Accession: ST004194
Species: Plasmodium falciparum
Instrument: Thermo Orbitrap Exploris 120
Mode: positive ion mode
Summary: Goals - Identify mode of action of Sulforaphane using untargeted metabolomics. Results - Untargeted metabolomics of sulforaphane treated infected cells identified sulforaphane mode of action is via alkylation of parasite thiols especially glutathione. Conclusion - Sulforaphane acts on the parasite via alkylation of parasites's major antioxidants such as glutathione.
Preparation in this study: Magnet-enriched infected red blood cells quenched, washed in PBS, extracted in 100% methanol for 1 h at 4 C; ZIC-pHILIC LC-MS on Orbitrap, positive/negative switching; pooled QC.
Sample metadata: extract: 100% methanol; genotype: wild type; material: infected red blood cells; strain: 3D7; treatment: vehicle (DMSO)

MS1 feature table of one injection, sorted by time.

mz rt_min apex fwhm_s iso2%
743.578 2.89 1.0e6 28 -
667.823 2.89 1.0e6 9 -
766.575 2.89 1.0e6 26 -
691.511 2.89 8.8e5 47 -
761.542 2.90 1.7e6 128 -
648.593 2.90 1.3e6 13 -
628.581 2.90 9.5e5 6 -
636.585 2.90 8.4e5 6 -
203.086 2.92 1.6e6 65 -
640.223 2.92 1.6e6 7 -
641.740 2.92 1.2e6 8 -
688.433 2.92 1.1e6 7 -
661.640 2.92 9.8e5 8 -
736.088 2.92 8.7e5 5 -
628.398 2.93 2.0e6 25 -
651.523 2.93 1.8e6 6 -
644.226 2.93 1.3e6 10 -
646.855 2.93 1.2e6 5 -
760.655 2.93 9.0e5 12 -
794.607 2.93 8.3e5 27 -
689.560 2.95 2.2e6 54 -
636.507 2.95 2.1e6 13 -
749.360 2.95 9.8e5 9 -
761.529 2.95 9.8e5 69 -
744.246 2.95 8.6e5 7 -
660.690 2.95 7.9e5 8 -
347.316 2.95 7.7e5 6 -
837.547 2.95 6.8e5 17 -
778.821 2.95 6.3e5 7 -
87.512 2.96 2.2e6 128 -
707.146 2.96 1.9e6 10 -
78.176 2.96 1.7e6 68 -
731.579 2.96 1.5e6 105 -
729.590 2.96 1.4e6 38 -
689.735 2.96 1.1e6 9 -
734.796 2.96 1.0e6 5 -
650.112 2.96 8.2e5 6 -
660.599 2.96 5.9e5 10 -
613.417 2.96 5.2e5 10 -
724.789 2.98 2.0e6 6 -
664.510 2.98 8.1e5 5 -
814.558 2.98 6.0e5 8 -
761.517 2.98 5.9e5 10 -
744.468 2.98 5.6e5 8 -
702.643 2.99 1.7e6 14 -
681.098 2.99 1.4e6 6 -
760.526 2.99 1.4e6 37 -
689.135 2.99 1.2e6 9 -
715.005 2.99 9.0e5 9 -
648.137 2.99 7.1e5 11 -
705.334 3.01 1.5e6 7 -
352.321 3.01 8.6e5 19 -
770.605 3.01 7.4e5 43 -
710.448 3.01 7.1e5 12 -
777.612 3.01 6.5e5 15 -
654.414 3.02 1.7e6 8 -
291.253 3.02 9.0e5 30 -
783.378 3.02 6.6e5 9 -
664.693 3.02 5.3e5 6 -
315.134 3.02 4.6e5 6 -
308.280 3.04 1.3e6 27 -
632.492 3.04 1.1e6 11 -
665.865 3.04 1.0e6 11 -
799.604 3.04 8.6e5 60 -
668.330 3.04 8.4e5 9 -
632.218 3.05 1.0e6 16 -
656.507 3.05 6.6e5 6 -
644.407 3.07 1.1e6 10 -
760.513 3.07 9.4e5 8 -
508.376 3.07 7.8e5 22 -
361.331 3.07 7.5e5 6 -
84.845 3.07 3.9e5 15 -
689.635 3.08 8.7e5 11 -
623.495 3.10 1.1e6 10 -
641.207 3.10 9.7e5 5 -
652.504 3.10 9.3e5 10 -
680.985 3.10 8.2e5 7 -
81.842 3.10 5.2e5 92 -
706.595 3.11 1.0e6 42 -
707.146 3.11 8.8e5 13 -
640.314 3.11 7.2e5 10 -
754.140 3.11 6.4e5 12 -
786.553 3.11 6.1e5 29 -
793.385 3.11 6.1e5 7 -
658.316 3.13 8.7e5 7 -
644.499 3.13 7.9e5 4 -
648.228 3.13 7.2e5 9 -
690.770 3.13 7.2e5 8 -
624.396 3.14 5.7e5 7 -
730.594 3.14 5.3e5 24 -
309.227 3.16 1.5e6 24 -
480.345 3.16 1.4e6 23 -
675.927 3.16 1.1e6 9 -
627.797 3.16 1.0e6 12 -
706.945 3.16 7.6e5 7 -
640.496 3.16 7.4e5 6 -
734.612 3.16 6.9e5 9 -
78.287 3.16 5.9e5 47 -
524.371 3.17 2.0e6 28 -
662.818 3.17 1.5e6 9 -
645.108 3.17 1.2e6 9 -
654.515 3.17 1.0e6 7 -
698.040 3.17 1.0e6 11 -
689.435 3.17 8.9e5 14 -
605.550 3.17 6.6e5 8 -
133.086 3.17 4.5e5 8 -
79.614 3.17 4.0e5 5 -
710.114 3.19 1.2e6 10 -
660.325 3.19 1.2e6 9 -
693.938 3.19 9.1e5 14 -
670.980 3.19 8.3e5 15 -
211.169 3.19 7.7e5 14 -
624.306 3.19 7.4e5 8 -
256.227 3.19 6.5e5 24 -
612.182 3.19 5.5e5 5 -
823.605 3.19 4.7e5 11 -
662.718 3.20 1.1e6 10 -
151.096 3.20 9.5e5 15 -
623.295 3.20 6.8e5 6 -
190.148 3.20 3.6e5 16 -
564.359 3.20 3.3e5 5 -
636.306 3.22 6.8e5 10 -
672.424 3.22 5.6e5 5 -
752.525 3.22 3.8e5 9 -
760.621 3.23 2.0e6 10 -
522.356 3.23 1.5e6 25 -
623.395 3.23 8.4e5 8 -
640.406 3.23 7.2e5 5 -
628.307 3.23 6.3e5 8 -
702.744 3.23 5.8e5 6 -
709.890 3.23 5.3e5 13 -
671.924 3.25 1.5e6 14 -
401.346 3.25 9.7e5 22 -
424.342 3.25 7.4e5 25 -
693.839 3.25 6.7e5 6 -
754.029 3.25 6.1e5 5 -
200.164 3.25 5.8e5 15 -
603.534 3.25 5.2e5 9 -
664.329 3.25 4.9e5 6 -
452.314 3.25 4.2e5 9 -
636.505 3.28 1.1e6 9 -
429.377 3.28 8.4e5 25 -
254.102 3.28 6.7e5 13 -
466.329 3.29 1.5e6 17 -
482.360 3.29 1.1e6 14 -
672.332 3.29 8.7e5 12 -
632.400 3.29 7.6e5 10 -
193.159 3.29 7.3e5 14 -
525.375 3.29 6.1e5 18 -
777.612 3.29 5.9e5 15 -
760.488 3.29 5.3e5 9 -
84.845 3.29 5.2e5 14 -
814.556 3.29 4.3e5 5 -
644.590 3.31 1.8e6 4 -
651.523 3.31 1.1e6 5 -
660.416 3.31 7.9e5 11 -
698.339 3.31 7.1e5 9 -
705.445 3.31 5.1e5 6 -
402.268 3.31 4.4e5 8 -
216.196 3.32 1.1e6 11 -
343.296 3.32 7.5e5 8 -
476.307 3.32 6.2e5 7 -
654.515 3.32 5.8e5 7 -
715.004 3.32 4.9e5 8 -
237.170 3.34 2.0e6 8 -
453.845 3.34 2.0e6 13 -
718.594 3.34 6.5e5 51 -
300.108 3.34 5.4e5 5 -
714.895 3.34 5.0e5 10 -
75.613 3.36 1.5e6 7 -
333.145 3.36 1.3e6 7 -
645.408 3.36 1.1e6 8 -
301.118 3.36 1.0e6 6 -
245.186 3.36 8.7e5 14 -
240.087 3.36 8.6e5 6 -
592.345 3.36 8.2e5 6 -
663.319 3.36 5.2e5 7 -
468.345 3.36 4.9e5 13 -
84.845 3.36 4.7e5 54 -
212.164 3.37 2.1e6 6 -
315.134 3.37 1.4e6 6 -
227.677 3.37 1.4e6 5 -
410.240 3.37 1.3e6 4 -
193.143 3.37 1.2e6 4 -
526.372 3.37 1.1e6 6 -
652.412 3.37 1.1e6 7 -
652.230 3.37 1.1e6 6 -
223.154 3.37 7.4e5 5 -
734.613 3.37 7.3e5 31 -
432.280 3.37 7.2e5 6 -
624.237 3.37 3.6e5 9 -
256.175 3.39 2.2e6 4 -
393.223 3.39 2.0e6 3 -
344.228 3.39 1.8e6 4 -
475.326 3.39 1.6e6 4 -
456.245 3.39 1.4e6 4 -
336.179 3.39 1.3e6 3 -
500.272 3.39 1.3e6 3 -
396.225 3.39 1.2e6 4 -
375.155 3.39 8.1e5 4 -
695.550 3.39 6.0e5 6 -
258.097 3.39 5.8e5 5 -
792.574 3.39 5.3e5 15 -
371.266 3.40 1.9e6 4 -
212.092 3.40 1.1e6 21 -
383.296 3.40 8.6e5 3 -
757.622 3.40 7.0e5 47 -
442.266 3.40 5.4e5 4 -
794.590 3.40 4.8e5 13 -
359.218 3.42 4.1e5 5 -
348.773 3.43 1.7e6 15 -
195.123 3.43 1.6e6 24 -
259.165 3.43 9.3e5 9 -
418.291 3.43 5.9e5 4 -
680.480 3.43 4.5e5 37 -
356.273 3.45 6.2e5 5 -
338.342 3.45 5.9e5 10 -
810.530 3.45 4.8e5 19 -
84.062 3.45 3.9e5 16 -
89.955 3.45 3.7e5 39 -
190.107 3.45 3.1e5 18 -
724.528 3.46 1.6e6 73 -
370.355 3.46 1.5e6 28 -
717.590 3.46 1.2e6 77 -
203.139 3.46 1.1e6 25 -
760.500 3.46 7.3e5 23 -
209.165 3.46 6.8e5 10 -
729.563 3.46 5.1e5 24 -
247.166 3.46 4.0e5 6 -
632.525 3.48 6.3e5 7 -
537.166 3.48 5.8e5 21 -
804.638 3.48 4.7e5 23 -
841.716 3.48 4.0e5 4 -
763.532 3.48 3.3e5 12 -
198.076 3.49 8.1e5 18 -
761.518 3.49 5.9e5 16 -
608.525 3.49 3.7e5 36 -
796.622 3.51 6.7e5 27 -
823.605 3.51 5.7e5 15 -
840.575 3.51 4.2e5 14 -
199.180 3.51 3.9e5 16 -
566.551 3.51 3.5e5 5 -
790.537 3.51 3.4e5 30 -
269.129 3.51 2.9e5 25 -
85.172 3.51 2.9e5 38 -
128.071 3.52 5.3e5 29 -
87.064 3.52 4.2e5 36 -
760.488 3.54 6.7e5 17 -
880.592 3.54 6.3e5 21 -
383.331 3.54 4.5e5 22 -
297.156 3.54 4.2e5 15 -
815.563 3.54 3.0e5 5 -
625.236 3.54 2.9e5 7 -
1030.805 3.54 2.8e5 6 -
118.086 3.55 1.5e6 126 -
95.060 3.55 7.3e5 15 -
90.410 3.55 5.5e5 27 -
100.112 3.55 4.9e5 18 -
79.614 3.55 4.2e5 40 -
752.525 3.55 3.0e5 10 -
538.163 3.55 2.9e5 13 -
665.590 3.55 2.5e5 5 -
92.958 3.55 2.5e5 35 -
180.102 3.55 2.4e5 12 -
658.541 3.57 7.7e5 36 -
766.575 3.57 5.2e5 42 -
865.580 3.57 4.0e5 14 -
145.097 3.57 3.5e5 25 -
172.133 3.57 3.4e5 12 -
733.591 3.57 3.3e5 9 -
172.116 3.57 2.9e5 10 -
836.543 3.58 1.3e6 48 -
661.559 3.58 1.1e6 48 -
777.614 3.58 6.5e5 16 -
814.557 3.58 5.8e5 50 -
166.086 3.58 5.7e5 16 -
82.729 3.58 5.3e5 37 -
371.358 3.58 3.6e5 12 -
767.563 3.58 3.4e5 16 -
132.102 3.58 3.1e5 13 -
757.594 3.58 2.7e5 11 -
610.541 3.60 2.0e6 32 -
634.541 3.60 2.0e6 51 -
86.179 3.60 5.0e5 48 -
734.514 3.60 3.4e5 13 -
601.519 3.60 3.4e5 5 -
114.091 3.60 2.5e5 14 -
760.526 3.61 1.3e6 36 -
1004.789 3.61 5.9e5 4 -
774.544 3.61 4.1e5 9 -
586.541 3.61 3.1e5 8 -
85.843 3.61 2.7e5 22 -
82.281 3.61 2.2e5 16 -
761.552 3.63 1.6e6 30 -
788.567 3.63 1.3e6 38 -
734.535 3.63 6.5e5 23 -
79.950 3.63 6.0e5 29 -
789.582 3.63 6.0e5 10 -
194.085 3.63 3.9e5 15 -
90.179 3.63 3.4e5 58 -
759.225 3.63 3.1e5 8 -
681.483 3.63 3.0e5 10 -
171.113 3.64 2.2e6 80 -
414.235 3.64 8.1e5 15 -
786.553 3.64 7.4e5 72 -
754.566 3.64 5.3e5 16 -
178.144 3.64 4.7e5 18 -
786.538 3.64 3.3e5 9 -
824.615 3.66 3.1e5 8 -
809.653 3.67 3.8e5 21 -
686.572 3.69 9.6e5 77 -
359.371 3.69 6.0e5 17 -
760.463 3.69 4.9e5 6 -
365.207 3.69 2.8e5 14 -
82.840 3.69 2.6e5 81 -
738.582 3.71 5.7e5 6 -
749.532 3.71 4.6e5 22 -
726.544 3.71 3.6e5 12 -
190.148 3.71 3.6e5 13 -
633.528 3.71 3.4e5 32 -
389.812 3.71 3.1e5 13 -
663.453 3.71 2.7e5 14 -
214.099 3.71 2.6e5 12 -
690.507 3.72 1.7e6 112 -
86.067 3.72 1.4e6 58 -
454.347 3.72 1.1e6 5 -
734.527 3.72 9.0e5 110 -
758.525 3.72 5.6e5 26 -
761.518 3.72 5.5e5 40 -
578.522 3.72 4.6e5 63 -
760.476 3.72 3.2e5 8 -
776.559 3.74 1.8e6 99 -
313.274 3.74 4.8e5 25 -
792.574 3.74 4.4e5 9 -
624.557 3.74 2.9e5 9 -
70.953 3.74 2.2e5 13 -
754.569 3.75 6.7e5 63 -
566.551 3.75 3.4e5 44 -
771.608 3.75 3.1e5 11 -
760.513 3.77 6.9e5 9 -
760.669 3.77 6.8e5 6 -
83.177 3.77 3.5e5 27 -
787.557 3.77 3.5e5 6 -
190.148 3.77 3.3e5 4 -
79.838 3.78 1.9e6 124 -
761.633 3.78 1.6e6 6 -
734.612 3.78 8.0e5 20 -
631.623 3.78 2.8e5 8 -
124.087 3.78 2.8e5 7 -
471.354 3.80 2.1e6 53 -
663.575 3.80 9.5e5 47 -
758.606 3.80 9.1e5 7 -
146.980 3.80 5.7e5 27 -
684.557 3.80 3.6e5 27 -
797.625 3.80 3.1e5 48 -
87.177 3.81 1.3e6 25 -
777.563 3.81 9.2e5 76 -
539.523 3.81 4.4e5 35 -
756.589 3.81 4.3e5 30 -
190.147 3.81 3.2e5 9 -
90.067 3.83 6.8e5 10 -
186.124 3.83 4.4e5 38 -
606.553 3.83 4.4e5 16 -
721.594 3.83 4.3e5 54 -
865.580 3.83 3.8e5 51 -
774.545 3.83 2.8e5 17 -
747.608 3.84 1.2e6 132 -
472.358 3.84 6.6e5 12 -
760.500 3.84 5.6e5 38 -
89.071 3.84 3.8e5 50 -
603.535 3.86 7.4e5 116 -
703.545 3.86 3.2e5 6 -
569.570 3.86 3.0e5 16 -
761.633 3.87 1.4e6 6 -
732.588 3.87 6.1e5 64 -
778.623 3.87 3.2e5 24 -
788.526 3.87 2.8e5 16 -
520.509 3.89 4.8e5 10 -
190.148 3.89 3.1e5 9 -
809.654 3.89 3.1e5 22 -
719.577 3.90 5.9e5 52 -
878.811 3.90 3.8e5 6 -
800.617 3.92 1.4e6 76 -
773.626 3.92 7.7e5 63 -
196.097 3.92 4.6e5 48 -
758.626 3.92 2.9e5 11 -
789.581 3.95 6.5e5 26 -
760.670 3.95 5.2e5 11 -
659.544 3.95 3.9e5 9 -
786.527 3.95 3.8e5 50 -
758.525 3.95 3.6e5 5 -
83.177 3.96 3.4e5 58 -
106.086 3.96 3.1e5 7 -
628.602 3.96 3.1e5 25 -
779.578 3.98 1.1e6 72 -
828.704 3.98 2.5e5 8 -
664.589 3.99 7.1e5 37 -
199.180 3.99 4.0e5 6 -
389.812 3.99 2.6e5 13 -
810.653 3.99 2.5e5 10 -
